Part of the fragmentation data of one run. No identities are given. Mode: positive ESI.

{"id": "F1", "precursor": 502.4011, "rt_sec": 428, "masses": [133.086, 177.112, 199.124, 221.141, 243.148, 265.161, 285.279, 289.166, 333.185, 384.234, 384.736, 392.745, 393.250, 393.805, 394.803, 395.226, 421.189, 481.259, 482.339, 490.855, 491.359, 491.859, 492.359, 493.335, 493.838, 494.343, 494.839, 499.370, 499.875, 500.370, 500.873], "heights": [20, 23, 6, 9, 12, 7, 11, 6, 6, 11, 8, 9, 11, 7, 8, 13, 9, 17, 8, 82, 96, 30, 6, 50, 47, 15, 9, 100, 73, 47, 6]}

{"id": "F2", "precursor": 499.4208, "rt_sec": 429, "masses": [133.085, 161.135, 177.112, 199.126, 221.134, 243.153, 265.161, 285.282, 333.184, 349.774, 355.287, 395.224, 421.186, 437.342, 479.396, 481.347, 482.340, 490.858, 491.360, 491.861, 492.361, 493.335, 493.562, 493.838, 494.341, 497.358, 497.421], "heights": [19, 5, 11, 5, 8, 5, 6, 9, 7, 7, 6, 9, 5, 7, 5, 7, 6, 100, 86, 29, 15, 42, 5, 18, 17, 11, 5]}

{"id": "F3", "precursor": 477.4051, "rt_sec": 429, "masses": [102.068, 133.085, 177.113, 254.139, 274.181, 285.275, 286.205, 295.692, 309.193, 330.243, 333.189, 339.712, 349.782, 352.242, 362.222, 362.724, 370.734, 371.234, 373.217, 377.213, 421.253, 460.328, 460.841, 463.252, 468.844, 468.925, 469.348, 469.851, 470.345, 471.322, 471.824, 472.328], "heights": [8, 12, 6, 4, 5, 4, 5, 4, 3, 3, 4, 4, 3, 4, 10, 5, 7, 9, 6, 4, 4, 4, 7, 3, 100, 4, 54, 12, 4, 43, 29, 5]}

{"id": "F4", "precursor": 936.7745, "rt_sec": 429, "masses": [95.087, 133.083, 145.025, 161.115, 166.097, 177.111, 197.222, 201.111, 205.098, 212.151, 219.105, 285.287, 291.195, 293.200, 312.207, 314.188, 329.294, 384.251, 389.229, 406.219, 422.321, 485.302, 491.502, 667.320, 715.124, 771.022, 781.398, 807.858, 860.396, 861.983, 919.660, 920.653, 933.569, 933.636, 934.523, 934.594], "heights": [14, 29, 15, 16, 18, 28, 15, 13, 16, 16, 14, 13, 18, 13, 16, 15, 15, 13, 21, 13, 13, 15, 16, 15, 17, 13, 15, 17, 15, 18, 100, 23, 14, 15, 15, 18]}

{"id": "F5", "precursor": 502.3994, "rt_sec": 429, "masses": [95.068, 133.086, 144.078, 146.092, 221.144, 227.128, 232.135, 244.155, 276.163, 286.281, 288.149, 297.245, 318.194, 333.188, 350.275, 353.223, 367.205, 367.274, 375.200, 385.246, 425.309, 465.334, 469.369, 482.382, 490.857, 491.000, 491.356, 491.858, 493.333, 493.838, 494.341, 499.280, 499.373, 499.874, 500.262, 500.385], "heights": [13, 22, 20, 14, 14, 13, 14, 12, 15, 15, 12, 13, 14, 14, 12, 12, 12, 13, 15, 19, 14, 35, 20, 30, 73, 13, 70, 19, 37, 72, 27, 16, 100, 69, 14, 44]}

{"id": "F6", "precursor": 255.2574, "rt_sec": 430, "masses": [95.086, 97.064, 97.101, 105.067, 107.082, 109.101, 111.080, 111.117, 113.097, 121.101, 122.101, 123.117, 125.096, 129.091, 135.118, 137.132, 139.112, 142.133, 143.109, 149.133, 153.125, 154.132, 157.123, 163.076, 163.148, 164.078, 167.142, 181.158, 195.066, 197.194, 219.211, 220.213, 237.221, 238.220, 239.122, 242.140], "heights": [23, 18, 12, 10, 13, 18, 15, 12, 11, 15, 11, 17, 20, 16, 25, 11, 30, 6, 10, 41, 25, 11, 11, 26, 19, 9, 32, 31, 10, 10, 100, 12, 42, 9, 8, 6]}

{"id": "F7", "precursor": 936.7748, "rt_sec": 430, "masses": [93.070, 117.092, 129.073, 133.085, 146.106, 171.116, 177.129, 189.095, 193.130, 218.135, 277.132, 285.284, 359.172, 365.135, 398.291, 466.718, 476.234, 554.366, 574.793, 590.284, 591.386, 611.392, 666.314, 716.821, 732.348, 740.522, 745.427, 814.585, 829.871, 847.844, 886.604, 918.657, 919.660, 920.650, 933.584, 934.581], "heights": [41, 39, 39, 88, 41, 39, 45, 41, 51, 45, 49, 80, 43, 65, 43, 43, 45, 41, 49, 43, 67, 53, 57, 45, 51, 43, 41, 55, 47, 45, 47, 41, 100, 96, 61, 45]}

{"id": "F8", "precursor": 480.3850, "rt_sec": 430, "masses": [121.980, 123.116, 133.088, 134.090, 162.983, 166.089, 190.119, 191.071, 199.122, 210.120, 232.128, 248.120, 254.139, 276.160, 298.168, 308.141, 330.276, 362.223, 371.730, 381.201, 399.208, 440.796, 443.353, 457.810, 461.796, 465.319, 468.842, 469.344, 469.847, 471.327, 471.821, 477.219, 477.357, 477.857, 478.352, 478.776], "heights": [20, 16, 29, 27, 17, 37, 18, 18, 17, 16, 28, 16, 16, 33, 25, 29, 16, 31, 18, 16, 19, 16, 21, 18, 19, 28, 92, 84, 22, 100, 60, 21, 49, 88, 45, 16]}

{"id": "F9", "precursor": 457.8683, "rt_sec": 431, "masses": [133.087, 166.089, 177.113, 188.102, 197.226, 221.138, 233.067, 254.146, 285.278, 295.694, 308.229, 326.298, 329.304, 340.208, 340.709, 348.718, 349.218, 351.202, 351.698, 403.344, 438.319, 439.352, 441.372, 446.833, 447.332, 447.835, 449.309, 449.811, 450.309, 450.814, 455.345, 455.847, 456.348], "heights": [18, 8, 15, 8, 7, 8, 7, 7, 13, 12, 10, 7, 10, 14, 14, 7, 7, 15, 12, 8, 9, 9, 7, 61, 83, 28, 100, 80, 11, 8, 40, 23, 20]}

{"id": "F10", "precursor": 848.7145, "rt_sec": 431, "masses": [133.086, 134.092, 163.107, 177.116, 179.127, 197.229, 221.141, 237.966, 242.258, 265.159, 285.281, 289.172, 311.231, 329.300, 343.203, 399.252, 423.220, 441.266, 442.271, 458.729, 482.332, 485.312, 555.302, 600.272, 617.373, 635.383, 636.377, 665.390, 673.425, 730.815, 831.605, 832.607, 833.605, 839.780, 845.095, 845.497], "heights": [49, 13, 11, 17, 9, 10, 32, 10, 9, 25, 46, 13, 9, 21, 11, 10, 9, 15, 10, 11, 10, 9, 9, 9, 9, 12, 14, 11, 9, 10, 100, 59, 32, 10, 11, 11]}

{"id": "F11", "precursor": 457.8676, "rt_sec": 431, "masses": [133.086, 177.112, 210.117, 237.071, 245.226, 254.145, 285.278, 296.197, 325.284, 328.259, 340.703, 351.200, 351.698, 421.244, 427.296, 438.322, 438.819, 439.353, 440.366, 441.344, 446.828, 446.899, 447.333, 447.834, 448.352, 449.307, 449.440, 449.810, 450.307, 455.350, 455.847, 456.181, 456.344], "heights": [18, 13, 14, 10, 11, 14, 10, 9, 9, 9, 12, 18, 14, 10, 10, 13, 18, 12, 11, 13, 35, 9, 45, 19, 15, 100, 10, 54, 24, 30, 20, 10, 19]}

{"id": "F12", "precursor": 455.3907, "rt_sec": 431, "masses": [141.113, 188.101, 190.176, 215.178, 237.160, 243.147, 259.208, 285.280, 295.688, 296.186, 305.157, 325.290, 329.304, 340.209, 341.224, 348.723, 349.776, 351.197, 351.713, 354.224, 421.346, 435.342, 435.372, 438.311, 439.344, 440.016, 444.888, 446.829, 447.332, 447.391, 447.833, 447.875, 449.307, 449.810, 453.319, 453.349], "heights": [19, 7, 8, 9, 7, 7, 8, 11, 12, 7, 7, 14, 9, 17, 6, 11, 6, 15, 6, 6, 11, 10, 7, 9, 8, 7, 7, 100, 60, 7, 24, 6, 68, 28, 11, 7]}

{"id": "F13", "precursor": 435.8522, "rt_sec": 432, "masses": [133.086, 171.112, 177.117, 188.103, 196.010, 221.134, 230.136, 233.074, 243.148, 254.143, 263.146, 265.165, 285.283, 303.122, 308.144, 318.195, 326.157, 327.207, 329.185, 329.297, 354.151, 377.211, 399.323, 416.302, 417.334, 418.348, 424.818, 425.321, 425.817, 426.322, 427.295, 427.799, 428.300, 433.328, 433.832], "heights": [14, 8, 7, 12, 6, 7, 8, 9, 8, 9, 9, 8, 8, 7, 6, 8, 7, 9, 26, 11, 6, 6, 9, 9, 14, 10, 38, 22, 23, 7, 100, 26, 7, 9, 8]}

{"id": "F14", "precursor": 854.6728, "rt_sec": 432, "masses": [95.087, 97.105, 107.082, 109.100, 111.080, 153.088, 177.110, 191.118, 193.127, 205.189, 239.148, 248.198, 329.182, 339.123, 345.213, 349.179, 351.176, 353.211, 413.210, 420.248, 439.119, 443.719, 456.827, 473.353, 491.324, 512.344, 521.353, 523.279, 568.219, 720.147, 833.607, 850.636, 850.926, 851.479, 851.645, 852.641], "heights": [21, 22, 19, 18, 17, 18, 21, 21, 18, 17, 21, 18, 17, 19, 18, 18, 17, 19, 18, 22, 18, 17, 18, 17, 19, 25, 18, 17, 18, 19, 19, 91, 18, 26, 100, 22]}

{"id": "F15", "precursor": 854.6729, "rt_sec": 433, "masses": [99.026, 100.074, 107.093, 108.089, 111.084, 115.050, 118.073, 135.119, 137.133, 161.094, 175.031, 221.087, 236.098, 293.125, 293.186, 295.225, 309.217, 335.191, 335.220, 349.173, 367.247, 378.206, 499.211, 567.343, 568.333, 573.273, 576.749, 650.893, 719.538, 738.494, 818.534, 850.647, 851.557, 851.638, 852.499, 852.598], "heights": [45, 40, 42, 35, 37, 34, 34, 44, 34, 44, 34, 34, 47, 35, 48, 35, 37, 35, 44, 56, 45, 40, 42, 73, 35, 39, 35, 40, 35, 40, 61, 100, 94, 68, 71, 45]}

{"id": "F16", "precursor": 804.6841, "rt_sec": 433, "masses": [113.139, 126.133, 133.085, 141.167, 175.092, 177.007, 177.113, 199.209, 203.137, 211.095, 221.137, 265.163, 285.277, 293.176, 294.184, 311.194, 318.217, 329.197, 329.307, 330.311, 335.220, 353.222, 357.234, 395.222, 471.332, 476.350, 488.786, 548.413, 573.345, 632.840, 670.549, 787.575, 788.585, 789.574, 801.546, 802.595], "heights": [8, 7, 23, 9, 9, 7, 15, 7, 7, 7, 16, 10, 25, 13, 9, 23, 7, 13, 19, 12, 7, 16, 7, 7, 7, 7, 7, 8, 9, 8, 11, 100, 44, 7, 14, 9]}

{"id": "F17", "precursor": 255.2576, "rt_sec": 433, "masses": [95.086, 97.067, 97.103, 98.104, 101.057, 107.085, 111.082, 111.117, 115.075, 121.101, 123.115, 125.096, 125.133, 127.113, 129.092, 135.116, 137.133, 139.112, 139.149, 140.118, 143.107, 149.131, 153.126, 163.073, 163.146, 165.168, 167.141, 171.136, 181.160, 195.176, 195.208, 199.166, 219.210, 220.214, 237.220, 238.224], "heights": [10, 7, 9, 11, 7, 14, 17, 10, 9, 21, 10, 18, 7, 8, 9, 29, 7, 23, 7, 9, 6, 36, 34, 8, 27, 8, 11, 7, 19, 8, 8, 13, 100, 16, 23, 10]}

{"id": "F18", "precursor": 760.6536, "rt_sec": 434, "masses": [117.091, 133.086, 155.179, 177.110, 179.108, 179.126, 221.136, 222.135, 241.249, 265.164, 285.276, 309.196, 329.305, 330.302, 353.215, 374.338, 383.293, 397.247, 441.268, 463.254, 504.322, 505.298, 505.405, 507.287, 529.355, 530.357, 547.329, 548.337, 549.465, 611.482, 743.552, 744.554, 745.559, 757.383, 757.466, 758.885], "heights": [8, 26, 4, 8, 3, 3, 10, 3, 6, 9, 10, 6, 15, 4, 7, 4, 3, 4, 4, 3, 4, 5, 5, 4, 6, 3, 6, 3, 3, 4, 100, 50, 11, 4, 4, 4]}

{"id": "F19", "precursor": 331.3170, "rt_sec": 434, "masses": [96.090, 105.033, 105.073, 109.102, 111.084, 112.972, 125.132, 131.107, 145.103, 149.007, 149.060, 150.064, 190.174, 199.035, 237.117, 239.241, 245.098, 247.181, 257.247, 259.171, 279.204, 281.174, 291.130, 293.281, 296.176, 302.198, 311.196, 313.276, 314.277, 329.210, 329.280], "heights": [5, 23, 6, 4, 6, 4, 5, 6, 5, 4, 100, 10, 4, 4, 4, 7, 4, 4, 5, 4, 4, 3, 4, 4, 4, 4, 3, 20, 7, 3, 5]}

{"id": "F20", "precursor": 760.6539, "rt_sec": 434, "masses": [117.092, 133.086, 134.090, 175.095, 177.112, 179.124, 212.151, 221.137, 236.040, 241.249, 249.167, 265.165, 275.162, 283.174, 285.275, 286.288, 293.202, 309.193, 329.302, 330.303, 353.224, 373.325, 397.242, 412.365, 441.276, 449.299, 459.268, 503.309, 505.403, 547.323, 559.315, 656.496, 741.480, 743.551, 744.550, 745.557], "heights": [6, 29, 6, 11, 27, 8, 6, 13, 7, 11, 6, 21, 6, 8, 28, 9, 7, 8, 11, 8, 6, 9, 7, 7, 11, 8, 8, 7, 6, 7, 7, 9, 6, 100, 52, 15]}

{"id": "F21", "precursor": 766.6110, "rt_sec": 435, "masses": [95.077, 125.094, 131.073, 139.159, 147.115, 162.136, 177.111, 186.091, 199.116, 259.168, 282.274, 299.075, 307.276, 309.287, 338.109, 351.176, 366.143, 370.240, 386.378, 394.195, 396.242, 425.309, 449.307, 450.310, 525.292, 527.372, 547.868, 583.449, 643.387, 745.548, 747.540, 762.580, 763.430, 763.583, 764.154, 764.476], "heights": [21, 21, 21, 23, 21, 21, 29, 25, 20, 21, 21, 20, 19, 20, 31, 19, 22, 22, 21, 22, 19, 19, 24, 48, 20, 21, 23, 21, 20, 20, 30, 100, 33, 46, 21, 34]}

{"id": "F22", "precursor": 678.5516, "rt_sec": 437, "masses": [97.101, 109.079, 131.043, 137.093, 163.079, 171.076, 177.104, 199.093, 203.180, 249.145, 249.177, 267.172, 279.191, 333.173, 337.105, 338.112, 339.101, 360.183, 364.437, 365.136, 366.135, 367.142, 369.242, 383.343, 423.327, 439.240, 461.971, 537.333, 626.404, 633.495, 635.358, 658.537, 674.527, 675.532, 676.118, 676.534], "heights": [6, 6, 5, 5, 4, 6, 5, 4, 4, 5, 5, 7, 5, 5, 74, 7, 5, 5, 5, 100, 25, 6, 5, 5, 4, 4, 4, 5, 4, 4, 5, 6, 14, 19, 4, 6]}

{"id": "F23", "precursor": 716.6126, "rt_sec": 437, "masses": [116.010, 133.090, 188.117, 199.150, 225.091, 235.820, 261.185, 265.162, 265.227, 289.203, 313.261, 321.235, 323.185, 339.258, 365.136, 366.136, 411.324, 415.221, 436.182, 463.673, 465.220, 466.216, 482.480, 506.330, 518.772, 527.362, 529.282, 545.803, 553.326, 583.381, 696.669, 699.518, 700.530, 713.463, 713.513, 714.512], "heights": [24, 24, 29, 26, 26, 40, 24, 26, 27, 24, 24, 32, 26, 26, 26, 40, 28, 26, 26, 30, 35, 33, 32, 30, 28, 26, 28, 26, 26, 26, 29, 100, 100, 44, 32, 26]}

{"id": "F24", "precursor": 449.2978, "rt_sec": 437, "masses": [105.075, 117.068, 119.088, 125.056, 125.127, 135.114, 143.099, 147.079, 164.058, 191.145, 193.155, 203.103, 209.092, 231.118, 237.114, 239.143, 245.066, 255.220, 263.236, 278.281, 288.247, 290.218, 297.131, 309.343, 343.122, 355.294, 369.299, 370.299, 371.308, 430.343, 430.372, 431.340, 435.374, 446.294, 446.361, 447.301], "heights": [7, 6, 6, 5, 5, 5, 5, 5, 5, 5, 5, 6, 5, 6, 5, 14, 6, 6, 5, 6, 5, 7, 5, 6, 6, 6, 100, 43, 6, 7, 6, 5, 11, 7, 8, 6]}

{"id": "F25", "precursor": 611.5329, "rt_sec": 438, "masses": [109.098, 117.072, 117.089, 126.133, 127.147, 133.086, 155.104, 155.176, 175.097, 177.113, 177.836, 179.119, 197.228, 221.141, 223.156, 236.141, 239.148, 265.162, 267.177, 285.279, 295.201, 297.169, 329.305, 330.311, 353.217, 398.386, 401.308, 402.329, 415.252, 431.386, 473.322, 523.412, 524.430, 567.449, 599.376, 609.350], "heights": [10, 10, 26, 10, 11, 100, 10, 16, 13, 50, 10, 10, 27, 51, 10, 10, 11, 51, 17, 63, 10, 11, 73, 16, 14, 10, 10, 15, 57, 26, 10, 16, 10, 13, 10, 13]}

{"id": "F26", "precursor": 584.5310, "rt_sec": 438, "masses": [113.128, 117.088, 125.132, 126.103, 133.086, 141.161, 158.158, 161.119, 177.112, 197.226, 205.146, 221.136, 222.151, 239.148, 241.253, 261.113, 265.166, 285.279, 286.277, 309.187, 327.199, 329.303, 345.239, 347.315, 371.229, 372.229, 447.294, 479.397, 484.381, 523.415, 524.424, 567.366, 567.445, 568.450, 569.454, 581.417], "heights": [2, 3, 2, 2, 18, 3, 2, 3, 10, 4, 2, 9, 2, 2, 4, 2, 13, 14, 4, 4, 4, 8, 2, 2, 18, 2, 2, 5, 2, 3, 2, 3, 100, 25, 9, 2]}

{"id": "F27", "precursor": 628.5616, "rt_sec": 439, "masses": [107.078, 133.084, 137.134, 151.075, 155.176, 177.113, 197.223, 198.231, 205.136, 213.113, 221.137, 222.137, 223.151, 237.154, 241.253, 267.158, 278.228, 285.276, 286.284, 299.246, 309.192, 310.195, 329.307, 353.232, 371.228, 384.824, 397.235, 415.251, 435.364, 554.169, 568.466, 609.457, 611.096, 611.471, 612.477, 613.478], "heights": [4, 23, 3, 4, 3, 11, 6, 4, 4, 4, 12, 5, 4, 3, 4, 9, 4, 11, 6, 3, 7, 4, 13, 4, 5, 4, 5, 16, 5, 4, 5, 4, 4, 100, 36, 10]}

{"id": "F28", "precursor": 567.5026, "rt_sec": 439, "masses": [117.090, 123.050, 127.148, 133.085, 139.149, 162.110, 168.930, 177.113, 178.112, 197.222, 197.247, 198.230, 205.141, 211.141, 221.139, 222.153, 241.249, 265.168, 269.247, 271.192, 283.175, 285.279, 327.207, 329.305, 330.297, 331.206, 331.307, 344.197, 371.226, 372.230, 396.068, 479.401, 524.418, 549.325, 551.420, 565.365], "heights": [19, 16, 11, 100, 12, 13, 11, 100, 14, 14, 12, 11, 15, 12, 63, 11, 22, 24, 44, 13, 20, 47, 17, 49, 16, 12, 21, 11, 84, 26, 11, 12, 19, 13, 15, 19]}

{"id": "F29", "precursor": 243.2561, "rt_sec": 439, "masses": [95.086, 96.096, 97.066, 97.100, 101.058, 102.063, 103.075, 109.104, 111.079, 111.115, 115.084, 117.089, 121.101, 125.094, 125.132, 129.086, 135.119, 140.110, 145.121, 150.130, 153.134, 159.144, 167.146, 171.102, 171.141, 173.151, 174.152, 187.066, 187.171, 188.180, 201.185, 205.189, 223.203, 227.172, 228.994, 232.074], "heights": [26, 21, 24, 43, 23, 26, 100, 69, 22, 30, 22, 43, 27, 22, 31, 21, 32, 21, 51, 21, 44, 18, 24, 23, 24, 26, 19, 22, 19, 24, 49, 37, 41, 22, 22, 27]}

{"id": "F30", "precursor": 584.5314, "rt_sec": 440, "masses": [95.085, 109.103, 127.147, 133.085, 134.089, 161.115, 166.979, 177.110, 197.228, 205.163, 221.140, 223.091, 241.246, 242.255, 249.177, 261.163, 265.160, 283.178, 285.280, 286.285, 309.187, 327.201, 328.198, 329.306, 330.309, 341.206, 371.227, 372.230, 373.327, 402.249, 479.406, 525.324, 567.447, 568.447, 569.455, 570.454], "heights": [4, 5, 5, 13, 3, 3, 3, 10, 6, 3, 7, 5, 4, 4, 3, 3, 7, 4, 26, 6, 3, 4, 4, 17, 4, 3, 15, 7, 5, 3, 3, 3, 100, 42, 13, 4]}

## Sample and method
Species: Homo sapiens
Mass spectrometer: maXis
Material: skin swab
Data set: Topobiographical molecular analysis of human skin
